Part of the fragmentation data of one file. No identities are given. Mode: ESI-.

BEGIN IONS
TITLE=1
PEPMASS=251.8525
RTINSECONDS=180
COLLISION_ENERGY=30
206.854 53
193.877 144
180.851 64
171.885 71
149.887 999
148.879 100
122.876 87
116.928 23
99.925 30
89.024 48
57.975 198
END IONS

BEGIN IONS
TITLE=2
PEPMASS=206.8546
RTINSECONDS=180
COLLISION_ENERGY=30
206.855 75
73.029 26
57.975 999
END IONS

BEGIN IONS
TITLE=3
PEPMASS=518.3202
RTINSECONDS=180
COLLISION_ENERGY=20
518.319 999
500.309 5
457.267 27
347.230 6
END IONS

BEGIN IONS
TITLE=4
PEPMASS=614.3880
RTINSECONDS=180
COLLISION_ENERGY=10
614.387 999
END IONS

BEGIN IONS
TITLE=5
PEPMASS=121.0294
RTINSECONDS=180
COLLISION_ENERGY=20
121.029 999
92.026 21
END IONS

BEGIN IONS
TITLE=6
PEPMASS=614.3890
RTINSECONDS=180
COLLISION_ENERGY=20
614.388 999
END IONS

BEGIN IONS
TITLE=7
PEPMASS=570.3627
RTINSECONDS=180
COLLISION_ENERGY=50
570.362 39
401.259 45
400.257 312
382.247 33
356.268 32
340.188 104
322.178 36
298.189 110
296.199 22
272.210 57
256.131 46
255.147 24
238.120 26
231.155 66
230.152 999
229.167 177
212.141 322
211.157 35
187.109 54
186.162 158
186.125 43
184.146 28
169.099 29
168.115 78
151.088 29
128.083 36
116.929 37
100.077 50
85.041 56
84.054 26
83.051 898
81.035 113
END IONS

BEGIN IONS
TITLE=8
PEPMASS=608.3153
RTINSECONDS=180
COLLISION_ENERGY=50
327.113 21
88.989 999
60.994 196
END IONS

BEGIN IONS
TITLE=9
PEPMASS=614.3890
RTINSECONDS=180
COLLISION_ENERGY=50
614.386 29
444.302 36
443.299 218
425.288 25
341.231 76
340.188 104
322.177 32
315.252 29
296.198 29
273.193 43
256.131 36
255.183 24
238.120 26
237.136 21
231.155 59
230.152 999
213.126 35
212.141 328
211.157 36
194.130 21
187.109 25
186.162 170
184.146 23
169.099 44
128.084 51
126.057 32
100.077 47
86.025 27
85.041 23
84.054 25
83.051 800
81.035 119
END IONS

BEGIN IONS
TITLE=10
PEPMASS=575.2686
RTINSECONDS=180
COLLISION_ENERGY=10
575.267 999
END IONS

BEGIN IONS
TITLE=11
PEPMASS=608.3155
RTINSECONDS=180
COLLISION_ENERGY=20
572.238 34
518.319 23
88.989 999
60.994 53
END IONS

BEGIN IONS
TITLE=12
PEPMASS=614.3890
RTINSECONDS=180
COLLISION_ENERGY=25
614.388 999
543.351 6
443.299 15
340.188 20
230.151 16
96.961 5
END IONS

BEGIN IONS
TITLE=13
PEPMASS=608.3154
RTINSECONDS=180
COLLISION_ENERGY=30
572.238 33
88.989 999
60.994 72
END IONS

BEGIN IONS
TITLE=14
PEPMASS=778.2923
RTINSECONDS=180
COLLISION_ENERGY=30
778.294 54
760.280 68
649.248 70
632.240 60
631.237 238
606.195 225
526.206 140
494.178 125
478.155 218
477.152 999
460.144 129
459.142 705
415.151 245
397.162 198
340.125 77
340.093 406
305.088 59
300.098 84
286.093 83
282.087 347
265.094 207
250.094 101
247.083 117
203.093 94
193.072 104
191.057 119
176.046 366
175.061 140
154.061 176
153.077 458
146.045 479
134.035 57
132.055 73
128.034 851
96.008 80
57.974 91
END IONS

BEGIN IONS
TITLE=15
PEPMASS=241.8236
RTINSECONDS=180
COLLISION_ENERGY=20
241.823 26
184.848 23
183.848 999
174.956 30
57.975 59
END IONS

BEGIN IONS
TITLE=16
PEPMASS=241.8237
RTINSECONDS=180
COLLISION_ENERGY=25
184.848 23
183.848 999
146.961 22
57.975 126
END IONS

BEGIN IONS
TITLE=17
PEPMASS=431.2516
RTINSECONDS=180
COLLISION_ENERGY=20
431.251 999
250.013 5
END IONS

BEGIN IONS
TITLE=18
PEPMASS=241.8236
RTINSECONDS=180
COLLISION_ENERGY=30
184.848 24
183.848 999
146.961 34
57.975 319
END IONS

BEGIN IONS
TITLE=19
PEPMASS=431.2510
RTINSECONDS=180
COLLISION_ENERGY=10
431.250 999
END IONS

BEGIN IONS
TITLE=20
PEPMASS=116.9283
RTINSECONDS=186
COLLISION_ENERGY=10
116.928 999
99.926 6
73.029 5
59.013 9
END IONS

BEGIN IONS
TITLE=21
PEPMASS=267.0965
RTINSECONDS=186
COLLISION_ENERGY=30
209.852 43
208.851 999
207.883 29
206.854 107
59.971 20
57.975 200
END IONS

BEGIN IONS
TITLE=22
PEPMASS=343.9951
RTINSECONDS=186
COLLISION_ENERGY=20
343.995 999
301.008 65
300.005 767
285.989 26
274.026 45
271.973 16
257.018 21
256.015 298
254.884 15
245.994 31
227.984 65
218.982 19
212.025 117
208.953 54
184.941 35
57.976 25
END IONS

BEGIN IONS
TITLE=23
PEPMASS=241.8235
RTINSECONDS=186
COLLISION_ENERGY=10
241.823 627
184.848 22
183.848 999
174.956 65
57.975 51
END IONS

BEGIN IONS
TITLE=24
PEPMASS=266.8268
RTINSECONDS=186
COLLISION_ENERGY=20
225.893 32
209.852 31
208.851 999
207.855 73
206.855 139
END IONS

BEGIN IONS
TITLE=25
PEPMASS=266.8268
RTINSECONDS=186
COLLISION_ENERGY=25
225.893 28
209.852 33
208.851 999
207.882 25
207.855 72
206.855 140
57.976 58
END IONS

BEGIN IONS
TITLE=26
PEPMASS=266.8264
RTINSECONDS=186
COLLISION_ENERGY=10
266.826 541
209.852 35
208.851 999
207.855 76
206.854 141
END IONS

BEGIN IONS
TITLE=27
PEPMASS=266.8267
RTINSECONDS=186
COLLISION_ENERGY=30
225.893 39
209.852 32
208.851 999
207.883 24
207.855 70
206.855 140
59.971 20
57.976 204
END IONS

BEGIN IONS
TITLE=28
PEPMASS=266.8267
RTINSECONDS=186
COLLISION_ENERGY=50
225.893 47
208.851 77
59.972 104
58.979 24
57.976 999
END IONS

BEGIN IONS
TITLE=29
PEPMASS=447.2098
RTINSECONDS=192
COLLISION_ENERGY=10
447.209 999
318.166 7
310.930 9
242.943 21
END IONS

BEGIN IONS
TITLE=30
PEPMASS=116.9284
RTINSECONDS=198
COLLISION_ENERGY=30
116.928 999
99.926 935
END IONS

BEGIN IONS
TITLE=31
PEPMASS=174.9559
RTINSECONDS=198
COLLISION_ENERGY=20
174.956 64
146.961 999
130.066 23
118.966 140
116.928 50
99.925 23
END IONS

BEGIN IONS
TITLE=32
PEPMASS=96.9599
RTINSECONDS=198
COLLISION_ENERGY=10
96.960 999
78.959 5
END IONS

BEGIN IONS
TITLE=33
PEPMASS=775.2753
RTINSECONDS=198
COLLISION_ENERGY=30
544.153 103
527.145 108
526.143 714
508.131 166
429.126 557
412.099 227
411.115 112
394.088 22
379.090 63
332.111 34
322.068 142
314.100 306
297.093 24
296.089 411
282.074 26
253.083 76
239.068 69
230.115 30
225.052 216
212.105 173
211.036 188
185.058 999
181.063 322
167.047 33
128.036 987
END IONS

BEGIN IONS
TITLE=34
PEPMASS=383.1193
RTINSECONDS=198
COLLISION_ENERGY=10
383.118 999
336.854 7
315.948 6
315.001 33
314.967 9
314.932 7
314.914 6
314.895 6
314.854 9
268.867 6
266.803 17
247.961 17
247.013 21
246.923 8
246.907 6
233.945 6
231.967 6
178.993 11
178.920 17
112.985 5
END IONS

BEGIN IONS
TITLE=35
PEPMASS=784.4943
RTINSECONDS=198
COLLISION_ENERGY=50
656.446 30
444.302 50
443.299 383
425.289 55
341.231 114
340.188 131
322.178 46
315.251 48
296.198 32
272.210 21
256.131 48
238.120 26
231.155 62
230.152 999
229.168 37
213.144 27
213.125 36
212.141 403
211.157 48
194.130 29
186.162 161
184.146 30
151.088 27
128.084 59
126.057 27
114.093 22
100.078 50
85.041 26
83.051 786
81.036 122
END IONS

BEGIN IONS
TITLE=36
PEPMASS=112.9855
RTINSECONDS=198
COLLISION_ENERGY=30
68.996 999
END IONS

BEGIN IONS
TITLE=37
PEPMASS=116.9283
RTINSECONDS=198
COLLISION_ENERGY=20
116.928 999
99.926 109
73.029 7
71.050 12
59.014 10
END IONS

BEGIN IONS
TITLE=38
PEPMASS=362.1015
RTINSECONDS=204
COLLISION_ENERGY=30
236.093 53
165.075 67
164.071 999
101.024 83
END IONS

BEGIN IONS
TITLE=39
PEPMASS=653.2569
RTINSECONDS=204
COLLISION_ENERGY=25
326.125 32
278.103 35
248.093 23
237.096 23
236.092 350
206.082 32
165.075 43
164.071 999
101.024 109
END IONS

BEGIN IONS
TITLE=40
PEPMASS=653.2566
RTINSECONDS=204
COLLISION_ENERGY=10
327.127 78
326.124 999
278.103 49
236.092 256
164.071 193
END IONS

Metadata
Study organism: Homo sapiens
Study: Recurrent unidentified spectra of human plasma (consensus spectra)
